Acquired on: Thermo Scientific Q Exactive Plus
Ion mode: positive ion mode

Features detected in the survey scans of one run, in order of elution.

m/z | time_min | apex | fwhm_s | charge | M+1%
542.2892 | 11.82 | 1.0e6 | 3 | - | -
439.2126 | 11.82 | 6.7e5 | 3 | 2 | 38
461.2256 | 11.83 | 9.2e5 | 3 | 2 | 42
510.2381 | 11.83 | 5.9e5 | 4 | 2 | 53
518.7513 | 11.83 | 4.8e5 | 4 | 2 | 59
549.2776 | 11.84 | 2.1e6 | 5 | 2 | 53
483.2382 | 11.84 | 1.0e6 | 3 | 2 | 46
532.2511 | 11.84 | 7.8e5 | 4 | 2 | 50
540.7643 | 11.84 | 7.4e5 | 5 | 2 | 59
395.2639 | 11.84 | 5.0e5 | 8 | - | -
593.3040 | 11.86 | 2.9e6 | 4 | 2 | 67
571.2909 | 11.86 | 2.8e6 | 4 | 2 | 52
615.3170 | 11.86 | 2.6e6 | 4 | 2 | 70
412.2903 | 11.86 | 1.9e6 | 5 | 1 | 18
505.2515 | 11.86 | 1.5e6 | 3 | 2 | 54
527.2646 | 11.86 | 1.4e6 | 5 | 2 | 47
584.7908 | 11.86 | 8.2e5 | 4 | 2 | 47
562.7777 | 11.86 | 8.0e5 | 4 | 2 | 59
554.2644 | 11.86 | 6.8e5 | 4 | 2 | 74
598.2904 | 11.86 | 6.1e5 | 3 | 2 | 56
576.2776 | 11.86 | 5.7e5 | 4 | 2 | 64
496.7383 | 11.86 | 4.8e5 | 2 | - | -
637.3302 | 11.87 | 2.2e6 | 3 | 2 | 67
659.3427 | 11.87 | 2.0e6 | 3 | 2 | 66
681.3558 | 11.87 | 1.5e6 | 4 | 2 | 77
606.8036 | 11.87 | 7.1e5 | 4 | 2 | 62
628.8169 | 11.87 | 6.1e5 | 4 | 2 | 57
650.8301 | 11.87 | 5.7e5 | 4 | - | -
620.3036 | 11.87 | 5.2e5 | 4 | 2 | 59
672.8424 | 11.87 | 5.2e5 | 3 | 2 | 61
442.2098 | 11.87 | 5.0e5 | 4 | - | -
483.2522 | 11.88 | 2.4e6 | 3 | - | -
303.1702 | 11.88 | 2.1e6 | 5 | 1 | 17
295.1440 | 11.88 | 1.4e6 | 4 | 1 | 21
703.3689 | 11.88 | 1.2e6 | 3 | 2 | 81
747.3946 | 11.88 | 1.1e6 | 3 | 2 | 68
725.3816 | 11.88 | 9.8e5 | 4 | 2 | 80
769.4071 | 11.88 | 8.1e5 | 4 | 2 | 73
791.4209 | 11.88 | 7.2e5 | 4 | 2 | 77
291.1702 | 11.88 | 6.3e5 | 5 | - | -
318.3002 | 11.90 | 2.5e6 | 2 | - | -
813.4328 | 11.90 | 5.1e5 | 5 | 2 | 94
578.2807 | 11.90 | 4.8e5 | 6 | 2 | 57
600.2933 | 11.90 | 4.5e5 | 5 | - | -
500.3787 | 11.91 | 2.4e6 | 9 | 1 | 27
483.3523 | 11.91 | 8.5e5 | 9 | 1 | 27
636.3514 | 11.91 | 8.0e5 | 5 | 3 | 95
607.0022 | 11.91 | 7.9e5 | 7 | 3 | 126
691.4000 | 11.91 | 6.5e5 | 3 | - | -
250.1778 | 11.91 | 6.5e5 | 6 | - | -
504.2746 | 11.91 | 4.8e5 | 3 | - | -
658.3791 | 11.91 | 4.6e5 | 5 | - | -
739.0800 | 11.91 | 4.6e5 | 3 | 3 | 119
592.3254 | 11.92 | 9.2e5 | 4 | 3 | 70
621.6778 | 11.92 | 8.9e5 | 4 | 3 | 77
647.3736 | 11.92 | 7.8e5 | 9 | - | -
562.9763 | 11.92 | 7.6e5 | 4 | 3 | 83
651.0282 | 11.92 | 7.4e5 | 6 | 3 | 91
577.6516 | 11.92 | 7.2e5 | 5 | 3 | 112
592.0900 | 11.92 | 6.6e5 | 3 | - | -
658.1285 | 11.92 | 6.3e5 | 4 | - | -
614.1030 | 11.92 | 5.8e5 | 4 | - | -
680.3788 | 11.92 | 5.7e5 | 4 | 3 | 104
665.7036 | 11.92 | 5.7e5 | 5 | 3 | 102
695.0546 | 11.92 | 5.6e5 | 4 | 3 | 116
580.8321 | 11.92 | 5.5e5 | 5 | - | -
669.3869 | 11.92 | 5.4e5 | 5 | - | -
636.1159 | 11.92 | 5.3e5 | 4 | - | -
709.7296 | 11.92 | 5.2e5 | 4 | 3 | 105
647.1223 | 11.92 | 5.2e5 | 4 | - | -
614.3530 | 11.92 | 5.0e5 | 4 | - | -
559.0705 | 11.92 | 4.7e5 | 3 | - | -
601.3289 | 11.92 | 4.7e5 | 5 | - | -
625.1092 | 11.92 | 4.7e5 | 3 | - | -
635.8638 | 11.92 | 4.5e5 | 3 | - | -
296.1768 | 11.94 | 2.3e6 | 3 | - | -
392.3153 | 11.96 | 2.4e6 | 4 | - | -
490.2829 | 11.96 | 1.4e6 | 5 | - | -
343.2948 | 11.98 | 2.0e6 | 3 | - | -
696.4065 | 11.98 | 8.3e5 | 3 | - | -
187.1262 | 11.98 | 8.2e5 | 150 | - | -
724.4074 | 11.98 | 5.6e5 | 9 | - | -
97.4243 | 11.99 | 3.4e6 | 5 | - | -
118.0861 | 11.99 | 1.6e6 | 100 | - | -
693.8990 | 11.99 | 1.1e6 | 6 | - | -
627.0081 | 11.99 | 5.8e5 | 5 | - | -
88.0756 | 11.99 | 5.4e5 | 16 | - | -
391.2836 | 12.00 | 2.6e6 | 4 | 1 | 26
355.2625 | 12.00 | 1.0e6 | 2 | - | -
779.4519 | 12.00 | 5.1e5 | 5 | - | -
110.0199 | 12.03 | 3.5e6 | 23 | - | -
110.5215 | 12.03 | 5.7e5 | 8 | - | -
485.2672 | 12.04 | 2.6e6 | 2 | - | -
338.2165 | 12.04 | 1.4e6 | 4 | - | -
682.3911 | 12.04 | 5.8e5 | 4 | - | -
426.3053 | 12.05 | 1.7e6 | 5 | 1 | 28
302.2687 | 12.05 | 1.1e6 | 2 | - | -
435.3108 | 12.05 | 7.3e5 | 3 | - | -
384.3079 | 12.05 | 6.2e5 | 3 | - | -
409.2790 | 12.07 | 5.0e5 | 5 | - | -
479.3366 | 12.08 | 7.7e5 | 8 | - | -
501.3498 | 12.08 | 4.7e5 | 3 | - | -
385.3096 | 12.09 | 3.2e6 | 3 | - | -
456.3317 | 12.09 | 1.4e6 | 2 | - | -
135.0803 | 12.09 | 1.4e6 | 6 | 1 | 12
421.3306 | 12.09 | 1.1e6 | 3 | - | -
498.3630 | 12.09 | 8.4e5 | 7 | 1 | 26
225.1960 | 12.10 | 4.5e5 | 2 | - | -
353.2472 | 12.12 | 1.0e6 | 2 | - | -
371.2576 | 12.12 | 7.6e5 | 5 | - | -
583.2543 | 12.12 | 5.9e5 | 2 | - | -
424.3051 | 12.12 | 4.7e5 | 3 | - | -
302.2146 | 12.13 | 3.4e6 | 3 | - | -
450.3786 | 12.13 | 9.6e5 | 3 | - | -
398.1815 | 12.13 | 7.3e5 | 3 | - | -
254.2478 | 12.13 | 6.0e5 | 2 | - | -
494.4044 | 12.13 | 4.7e5 | 3 | - | -
386.2899 | 12.14 | 1.9e6 | 3 | - | -
258.2429 | 12.16 | 7.6e5 | 4 | - | -
357.2787 | 12.18 | 3.3e6 | 3 | 1 | 26
484.3628 | 12.18 | 1.5e6 | 3 | - | -
375.2893 | 12.18 | 1.3e6 | 2 | - | -
431.3154 | 12.18 | 1.1e6 | 3 | - | -
332.3157 | 12.20 | 2.4e6 | 3 | - | -
478.1702 | 12.20 | 1.1e6 | 2 | - | -
461.1436 | 12.21 | 1.1e6 | 3 | - | -
453.3566 | 12.21 | 8.1e5 | 4 | - | -
709.4021 | 12.21 | 6.3e5 | 4 | - | -
90.8411 | 12.22 | 3.5e6 | 2 | - | -
92.7329 | 12.22 | 2.7e6 | 2 | - | -
418.2118 | 12.22 | 2.2e6 | 2 | 1 | 22
424.3051 | 12.22 | 1.5e6 | 3 | - | -
794.4416 | 12.22 | 1.3e6 | 4 | - | -
799.5711 | 12.22 | 1.3e6 | 2 | - | -
371.2576 | 12.22 | 1.3e6 | 3 | - | -
410.2893 | 12.22 | 9.5e5 | 5 | - | -
794.1899 | 12.22 | 9.4e5 | 3 | - | -
91.0541 | 12.22 | 8.5e5 | 4 | - | -
105.0696 | 12.22 | 8.1e5 | 4 | - | -
665.3776 | 12.22 | 7.2e5 | 6 | - | -
119.0853 | 12.22 | 7.2e5 | 3 | - | -
816.4550 | 12.22 | 6.3e5 | 2 | - | -
723.4146 | 12.22 | 5.8e5 | 2 | - | -
739.4094 | 12.24 | 1.1e6 | 3 | - | -
772.4256 | 12.24 | 1.1e6 | 4 | - | -
739.1580 | 12.24 | 1.0e6 | 2 | 2 | 87
750.4162 | 12.24 | 1.0e6 | 4 | - | -
761.1716 | 12.24 | 1.0e6 | 2 | - | -
783.1845 | 12.24 | 9.8e5 | 3 | - | -
337.2518 | 12.24 | 8.3e5 | 3 | - | -
783.4357 | 12.24 | 7.9e5 | 4 | - | -
728.4008 | 12.24 | 7.1e5 | 3 | - | -
621.3507 | 12.24 | 5.2e5 | 3 | - | -
200.2370 | 12.25 | 2.0e6 | 5 | - | -
706.1382 | 12.25 | 1.4e6 | 2 | - | -
706.3890 | 12.25 | 1.2e6 | 5 | - | -
717.1446 | 12.25 | 9.8e5 | 3 | - | -
717.3953 | 12.25 | 9.5e5 | 4 | - | -
695.1313 | 12.25 | 9.2e5 | 3 | - | -
695.3834 | 12.25 | 8.5e5 | 2 | - | -
683.8745 | 12.25 | 5.3e5 | 3 | - | -
390.2627 | 12.26 | 1.2e6 | 3 | - | -
450.3205 | 12.26 | 1.0e6 | 3 | - | -
673.1187 | 12.26 | 9.2e5 | 3 | - | -
432.3095 | 12.26 | 7.5e5 | 2 | - | -
673.3689 | 12.26 | 6.2e5 | 2 | - | -
694.8809 | 12.26 | 6.0e5 | 4 | - | -
661.8608 | 12.26 | 4.8e5 | 3 | - | -
388.3054 | 12.26 | 4.5e5 | 3 | - | -
256.2632 | 12.28 | 1.3e6 | 3 | - | -
662.1125 | 12.28 | 5.4e5 | 4 | - | -
356.2791 | 12.29 | 3.6e6 | 3 | - | -
316.2844 | 12.29 | 2.8e6 | 2 | 1 | 22
788.4192 | 12.29 | 7.6e5 | 4 | 3 | 112
803.0935 | 12.29 | 6.0e5 | 3 | 3 | 119
744.3923 | 12.30 | 8.4e5 | 4 | 3 | 140
759.0677 | 12.30 | 8.3e5 | 3 | 3 | 130
773.7435 | 12.30 | 7.6e5 | 3 | 3 | 114
409.1616 | 12.30 | 7.4e5 | 3 | - | -
481.2979 | 12.30 | 4.5e5 | 10 | - | -
401.3412 | 12.31 | 3.3e6 | 3 | 1 | 28
383.3305 | 12.31 | 3.1e6 | 3 | 1 | 26
786.5946 | 12.31 | 2.7e6 | 2 | - | -
419.3517 | 12.31 | 1.6e6 | 3 | 1 | 32
700.3670 | 12.31 | 1.6e6 | 4 | 3 | 91
382.2948 | 12.31 | 1.4e6 | 2 | - | -
715.0424 | 12.31 | 1.3e6 | 3 | 3 | 115
172.1694 | 12.31 | 1.3e6 | 3 | - | -
729.7174 | 12.31 | 1.0e6 | 4 | 3 | 97
389.2680 | 12.31 | 7.5e5 | 7 | - | -
105.0696 | 12.31 | 5.9e5 | 4 | - | -
749.0520 | 12.31 | 5.3e5 | 3 | - | -
299.2577 | 12.31 | 5.1e5 | 3 | - | -
646.4724 | 12.31 | 4.8e5 | 4 | - | -
399.3253 | 12.33 | 3.1e6 | 3 | 1 | 37
417.3360 | 12.33 | 2.8e6 | 3 | 1 | 27
470.3836 | 12.33 | 2.6e6 | 3 | 1 | 36
468.3676 | 12.33 | 2.0e6 | 3 | 1 | 25
671.0161 | 12.33 | 1.8e6 | 3 | 3 | 85
415.3201 | 12.33 | 1.7e6 | 4 | - | -
